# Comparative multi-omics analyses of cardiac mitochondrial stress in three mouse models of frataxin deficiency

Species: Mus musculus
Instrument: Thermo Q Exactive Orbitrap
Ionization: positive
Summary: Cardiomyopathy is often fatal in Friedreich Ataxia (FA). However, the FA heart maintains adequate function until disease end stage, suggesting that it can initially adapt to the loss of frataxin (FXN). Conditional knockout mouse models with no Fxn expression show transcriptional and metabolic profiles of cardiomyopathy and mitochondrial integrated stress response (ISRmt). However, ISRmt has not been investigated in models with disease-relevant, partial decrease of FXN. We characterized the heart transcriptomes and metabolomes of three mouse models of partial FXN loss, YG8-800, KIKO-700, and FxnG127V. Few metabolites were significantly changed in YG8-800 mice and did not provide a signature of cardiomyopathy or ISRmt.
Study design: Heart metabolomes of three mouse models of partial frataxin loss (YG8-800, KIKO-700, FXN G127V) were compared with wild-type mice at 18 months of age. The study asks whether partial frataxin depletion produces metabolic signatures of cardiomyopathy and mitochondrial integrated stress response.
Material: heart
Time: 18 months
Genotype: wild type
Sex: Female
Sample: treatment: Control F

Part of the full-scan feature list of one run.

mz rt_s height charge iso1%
140.011 670 1.8e5 - -
204.087 670 1.2e5 - -
160.062 670 1.1e5 - -
177.088 670 8.6e4 - -
107.070 670 7.9e4 - -
207.124 670 4.2e4 - -
87.267 670 4.0e4 - -
123.092 670 3.8e4 - -
89.060 670 3.7e4 - -
176.071 670 3.6e4 - -
166.026 672 3.0e5 - -
878.199 672 1.6e5 - -
359.168 672 8.4e4 - -
114.062 672 7.5e4 - -
173.128 672 6.8e4 - -
271.067 672 5.9e4 - -
212.149 673 5.5e4 - -
487.064 673 3.6e4 - -
360.150 674 1.9e5 - -
219.097 674 7.8e4 - -
133.105 674 6.5e4 - -
184.139 674 6.1e4 - -
191.081 674 5.6e4 - -
184.052 674 5.4e4 - -
326.254 674 5.1e4 - -
270.064 675 4.7e5 - -
388.342 675 4.4e5 - -
206.055 675 3.7e5 - -
726.191 675 1.1e5 - -
200.023 675 1.0e5 - -
308.062 675 8.8e4 - -
483.187 675 7.3e4 - -
225.072 675 7.1e4 - -
308.067 676 2.3e5 - -
162.022 676 1.5e5 - -
287.036 676 1.1e5 - -
482.198 676 9.4e4 - -
395.161 676 7.5e4 - -
167.093 676 5.9e4 - -
336.140 676 5.8e4 - -
153.077 676 5.7e4 - -
158.190 676 5.4e4 - -
173.092 676 5.0e4 - -
428.179 677 4.1e5 1 19
77.021 677 1.5e5 - -
291.065 677 1.5e5 - -
76.021 677 1.2e5 - -
358.073 677 1.0e5 - -
137.100 677 9.6e4 - -
305.170 677 7.7e4 - -
187.097 677 5.4e4 - -
202.144 677 4.6e4 - -
233.059 679 4.2e5 - -
320.091 679 1.2e5 - -
218.113 679 6.9e4 - -
228.227 679 5.4e4 - -
199.039 679 5.4e4 - -
250.086 679 5.3e4 - -
76.020 679 4.8e4 - -
963.239 679 4.6e4 - -
346.038 679 4.5e4 - -
122.072 679 4.2e4 - -
142.032 680 7.0e4 - -
387.064 680 6.6e4 - -
693.101 680 4.9e4 - -
218.139 680 4.6e4 - -
308.076 681 4.5e5 - -
156.042 681 8.3e4 - -
227.103 681 5.6e4 - -
456.201 681 5.0e4 - -
922.258 681 4.7e4 - -
196.118 681 4.2e4 - -
962.237 682 9.0e4 - -
653.122 682 7.5e4 - -
202.107 682 6.3e4 - -
123.078 682 6.2e4 - -
633.192 682 5.6e4 - -
165.113 682 5.4e4 - -
182.058 682 5.1e4 - -
208.154 682 4.9e4 - -
172.133 682 4.8e4 - -
101.107 682 3.8e4 - -
493.137 684 8.7e4 - -
435.160 684 4.6e4 - -
238.165 684 4.6e4 - -
124.052 684 4.2e4 - -
178.072 684 4.1e4 - -
182.093 684 3.9e4 - -
637.157 685 4.0e5 1 31
290.087 685 2.5e5 - -
519.179 685 2.2e5 1 20
645.132 685 2.0e5 1 24
186.034 685 1.6e5 - -
513.139 685 1.0e5 - -
834.238 685 5.7e4 - -
75.100 685 4.0e4 - -
346.047 686 3.6e5 - -
148.049 686 3.0e5 - -
677.137 686 2.4e5 1 32
493.091 686 2.2e5 - -
473.161 686 1.7e5 - -
138.066 686 1.6e5 - -
357.122 686 1.3e5 - -
352.055 686 1.3e5 - -
345.140 686 1.0e5 - -
131.162 686 9.0e4 - -
365.105 686 8.8e4 - -
82.048 686 8.6e4 - -
153.139 686 6.7e4 - -
354.285 686 6.2e4 - -
100.039 686 5.9e4 - -
146.165 687 2.7e5 - -
172.072 687 1.8e5 - -
270.100 687 1.8e5 - -
262.151 687 1.4e5 - -
230.140 687 1.2e5 - -
275.171 687 9.2e4 - -
95.024 687 8.7e4 - -
232.039 687 8.5e4 - -
174.113 687 8.4e4 - -
533.115 687 8.1e4 - -
289.162 687 7.8e4 - -
134.060 687 6.5e4 - -
227.034 688 1.6e5 - -
227.061 688 1.6e5 - -
110.071 688 1.1e5 - -
162.055 688 1.1e5 - -
140.082 688 1.1e5 - -
157.134 688 1.0e5 - -
117.102 688 9.4e4 - -
187.019 688 9.3e4 - -
145.133 688 7.0e4 - -
199.108 688 5.6e4 - -
308.279 688 5.3e4 - -
251.000 688 3.9e4 - -
213.098 690 4.2e5 - -
214.091 690 3.0e5 - -
233.149 690 2.6e5 - -
335.064 690 2.2e5 - -
249.108 690 1.9e5 - -
128.143 690 1.9e5 - -
175.119 690 1.6e5 - -
156.138 690 1.5e5 - -
139.123 690 1.5e5 - -
617.140 690 1.4e5 - -
235.154 690 1.2e5 - -
160.133 690 1.2e5 - -
334.063 690 1.0e5 - -
206.048 690 1.0e5 - -
337.079 690 9.2e4 - -
208.035 690 8.9e4 - -
392.034 690 8.7e4 - -
118.065 690 7.9e4 - -
319.071 690 7.9e4 - -
144.048 690 7.8e4 - -
833.241 690 7.5e4 - -
252.108 690 7.5e4 - -
201.123 690 7.1e4 - -
654.245 690 5.6e4 - -
159.100 690 4.8e4 - -
234.145 690 3.6e4 - -
194.085 691 4.0e5 - -
131.034 691 3.8e5 - -
595.159 691 3.2e5 - -
172.061 691 2.6e5 - -
215.223 691 2.3e5 - -
426.047 691 2.3e5 - -
345.106 691 1.7e5 - -
100.112 691 1.4e5 - -
198.043 691 1.2e5 - -
290.079 691 1.1e5 - -
170.096 691 8.6e4 - -
180.065 691 8.4e4 - -
488.106 691 7.9e4 - -
425.044 692 4.0e5 - -
306.093 692 4.0e5 1 17
332.095 692 2.8e5 - -
189.087 692 2.8e5 - -
635.137 692 2.3e5 - -
471.182 692 1.9e5 - -
142.123 692 1.3e5 - -
136.022 692 1.3e5 - -
657.119 692 1.1e5 - -
156.102 692 1.1e5 - -
306.075 692 9.9e4 - -
529.173 692 8.5e4 - -
686.201 692 8.4e4 - -
159.169 692 7.6e4 - -
148.499 692 7.6e4 - -
355.042 692 7.5e4 - -
234.134 692 4.0e4 - -
247.166 693 4.8e5 1 16
124.087 693 3.6e5 - -
480.114 693 3.1e5 - -
192.024 693 3.1e5 - -
317.083 693 2.4e5 - -
218.102 693 2.2e5 - -
466.124 693 1.8e5 - -
292.102 693 1.7e5 - -
131.047 693 1.6e5 - -
180.086 693 1.5e5 - -
282.118 693 1.5e5 - -
130.057 693 1.4e5 - -
613.177 693 1.3e5 - -
575.142 693 1.3e5 - -
208.064 693 1.1e5 - -
159.157 693 1.1e5 - -
359.148 693 1.1e5 - -
371.056 693 9.9e4 - -
185.092 693 8.6e4 - -
277.201 693 8.2e4 - -
84.042 693 8.2e4 - -
688.114 693 7.4e4 - -
188.092 693 6.6e4 - -
215.158 693 6.4e4 - -
148.072 694 4.0e5 - -
168.032 694 3.8e5 - -
130.045 694 2.9e5 - -
148.042 694 2.7e5 - -
252.053 694 2.2e5 - -
170.042 694 2.0e5 - -
274.103 694 2.0e5 - -
332.038 694 2.0e5 - -
268.060 694 1.7e5 - -
148.040 694 1.6e5 - -
148.099 694 1.4e5 - -
473.075 694 1.2e5 - -
637.231 694 1.2e5 - -
85.028 694 1.0e5 - -
597.123 694 1.0e5 - -
143.118 694 9.8e4 - -
195.088 694 9.7e4 - -
722.194 694 9.2e4 - -
305.101 694 9.1e4 - -
279.093 694 8.1e4 - -
172.170 694 8.0e4 - -
594.399 694 6.4e4 - -
228.123 694 6.1e4 - -
226.038 696 6.5e4 - -
130.123 696 6.3e4 - -
114.062 696 6.0e4 - -
136.039 696 5.6e4 - -
200.092 696 5.6e4 - -
191.081 696 4.9e4 - -
274.068 697 4.2e5 - -
832.240 697 1.0e5 - -
122.085 697 9.9e4 - -
180.105 697 8.7e4 - -
98.060 697 8.4e4 - -
198.209 697 8.0e4 - -
237.170 697 7.7e4 - -
457.110 697 5.5e4 - -
178.123 697 5.2e4 - -
261.156 698 1.7e5 - -
180.044 698 9.1e4 - -
306.129 698 8.7e4 - -
241.227 698 5.7e4 - -
179.082 698 5.5e4 - -
158.190 698 5.1e4 - -
197.092 698 5.1e4 - -
293.196 698 4.8e4 - -
790.104 699 1.5e5 - -
776.181 699 1.0e5 - -
296.050 699 8.4e4 - -
165.102 699 5.9e4 - -
118.123 699 5.0e4 - -
213.123 699 4.7e4 - -
144.066 700 3.1e5 - -
319.119 700 1.1e5 - -
122.076 700 1.0e5 - -
254.069 700 9.4e4 - -
337.561 700 7.6e4 - -
76.076 700 7.5e4 - -
170.092 700 7.1e4 - -
105.074 700 6.5e4 - -
114.070 700 6.2e4 - -
178.050 700 4.8e4 - -
148.079 702 3.3e5 - -
285.119 702 2.2e5 - -
319.045 702 2.1e5 - -
134.039 702 1.4e5 - -
288.119 702 1.4e5 - -
442.185 702 1.2e5 - -
665.099 702 1.1e5 - -
303.067 702 8.9e4 - -
836.177 702 7.0e4 - -
560.161 702 6.1e4 - -
228.226 702 5.9e4 - -
347.229 703 3.3e5 1 21
316.079 703 2.9e5 - -
421.112 703 1.8e5 - -
281.098 703 8.4e4 - -
365.113 703 7.5e4 - -
167.093 703 6.3e4 - -
452.082 703 6.2e4 - -
184.097 703 5.1e4 - -
147.071 703 3.9e4 - -
663.142 704 2.1e5 - -
259.051 704 6.5e4 - -
354.285 704 6.0e4 - -
183.113 704 4.4e4 - -
74.024 705 3.8e5 - -
175.071 705 3.1e5 - -
271.103 705 2.2e5 - -
115.050 705 9.2e4 - -
328.125 705 8.3e4 - -
330.553 705 7.1e4 - -
422.127 705 7.0e4 - -
338.061 705 6.1e4 - -
306.033 705 5.4e4 - -
208.154 705 5.1e4 - -
213.045 705 4.2e4 - -
533.077 705 3.9e4 - -
267.082 706 1.7e5 - -
557.115 706 1.1e5 - -
422.089 706 7.0e4 - -
82.048 706 6.7e4 - -
291.069 706 6.2e4 - -
373.208 706 4.7e4 - -
259.059 706 4.6e4 - -
305.134 706 4.2e4 - -
124.052 706 4.0e4 - -
209.092 706 3.7e4 - -
479.075 706 3.6e4 - -
470.144 708 1.4e5 - -
254.045 708 1.3e5 - -
273.119 708 1.0e5 - -
122.077 708 9.6e4 - -
135.042 708 9.1e4 - -
150.058 708 6.0e4 - -
275.135 708 5.9e4 - -
173.092 708 5.0e4 - -
91.058 708 3.9e4 - -
178.009 709 4.6e5 - -
438.067 709 1.7e5 - -
156.027 709 1.6e5 - -
289.052 709 1.5e5 - -
527.158 709 1.2e5 - -
247.129 709 1.1e5 - -
424.077 709 9.3e4 - -
219.098 709 8.6e4 - -
298.101 709 8.4e4 - -
446.060 709 7.5e4 - -
280.103 709 7.4e4 - -
328.075 709 6.9e4 - -
233.077 709 5.0e4 - -
213.018 709 5.0e4 - -
307.097 709 4.7e4 - -
270.279 709 4.1e4 - -
234.077 710 3.2e5 - -
204.134 710 1.4e5 - -
291.040 710 1.3e5 - -
147.113 710 1.1e5 - -
311.034 710 7.2e4 - -
333.028 710 6.4e4 - -
190.071 710 4.9e4 - -
292.204 710 4.8e4 - -
151.087 711 3.9e5 - -
271.045 711 1.3e5 - -
256.093 711 1.3e5 - -
250.051 711 1.0e5 - -
94.065 711 4.1e4 - -
136.067 711 3.9e4 - -
232.140 713 2.5e5 - -
122.086 713 1.0e5 - -
89.071 713 1.0e5 - -
122.077 713 9.6e4 - -
116.107 713 8.3e4 - -
169.058 713 7.7e4 - -
352.055 713 7.7e4 - -
112.087 713 7.3e4 - -
199.044 713 5.3e4 - -
522.203 713 5.3e4 - -
192.134 713 5.0e4 - -
270.148 713 4.3e4 - -
227.223 714 4.6e5 - -
318.202 714 2.1e5 - -
190.119 714 1.3e5 - -
319.161 714 7.0e4 - -
199.108 714 4.2e4 - -
144.102 715 2.1e5 - -
290.146 715 1.4e5 - -
344.005 715 9.8e4 - -
284.086 715 5.5e4 - -
205.082 716 2.3e5 - -
333.169 716 2.0e5 - -
216.985 716 1.9e5 - -
276.155 716 1.3e5 - -
323.145 716 1.3e5 - -
542.067 716 1.1e5 - -
184.090 716 8.9e4 - -
247.140 716 8.1e4 - -
562.095 716 5.7e4 - -
306.075 716 4.2e4 - -
264.253 716 3.8e4 - -
292.103 718 2.3e5 - -
388.998 718 1.5e5 - -
122.077 718 9.3e4 - -
416.373 718 5.1e4 - -
228.123 718 4.0e4 - -
